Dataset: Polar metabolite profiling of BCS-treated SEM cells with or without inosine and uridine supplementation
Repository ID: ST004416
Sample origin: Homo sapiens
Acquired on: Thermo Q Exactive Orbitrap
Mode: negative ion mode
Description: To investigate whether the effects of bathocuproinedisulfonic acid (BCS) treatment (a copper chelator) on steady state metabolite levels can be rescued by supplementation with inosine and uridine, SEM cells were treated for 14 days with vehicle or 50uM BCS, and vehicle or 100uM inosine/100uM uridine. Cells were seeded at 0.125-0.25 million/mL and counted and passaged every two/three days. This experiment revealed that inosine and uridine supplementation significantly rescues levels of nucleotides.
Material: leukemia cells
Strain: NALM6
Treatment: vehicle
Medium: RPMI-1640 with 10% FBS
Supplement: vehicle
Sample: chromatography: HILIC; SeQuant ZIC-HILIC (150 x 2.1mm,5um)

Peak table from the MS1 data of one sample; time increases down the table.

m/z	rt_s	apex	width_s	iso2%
421.042	639	1.3e5	25	-
491.048	639	1.3e5	18	-
558.113	639	1.0e5	8	-
87.020	639	8.5e4	18	-
128.037	640	1.4e6	75	-
541.085	640	2.8e5	30	-
295.031	640	1.4e5	16	-
259.977	640	1.3e5	50	-
400.994	640	1.2e5	22	-
689.008	640	1.1e5	11	-
485.095	640	1.0e5	12	-
495.080	640	9.5e4	18	-
291.036	640	9.1e4	12	-
555.065	640	9.0e4	33	-
276.987	640	7.8e4	21	-
423.046	641	3.6e5	12	-
451.073	641	2.4e5	27	-
404.028	641	2.0e5	26	-
297.883	641	1.9e5	22	-
129.094	641	7.4e4	12	-
71.014	642	3.3e5	8	-
261.948	642	2.3e5	21	-
260.992	642	1.4e5	14	-
238.008	642	1.0e5	8	-
395.064	642	1.0e5	25	-
135.016	642	7.4e4	11	-
171.068	642	6.9e4	15	-
439.072	642	6.2e4	12	-
306.977	642	5.8e4	14	-
118.024	642	5.8e4	9	-
402.011	644	1.4e5	25	-
465.033	644	7.3e4	16	-
87.045	644	7.1e4	9	-
334.046	645	1.6e6	20	-
265.056	645	3.9e5	16	-
461.057	645	1.5e5	34	-
295.067	645	1.2e5	32	-
157.015	645	1.2e5	18	-
288.976	645	1.1e5	26	-
249.062	645	9.6e4	20	-
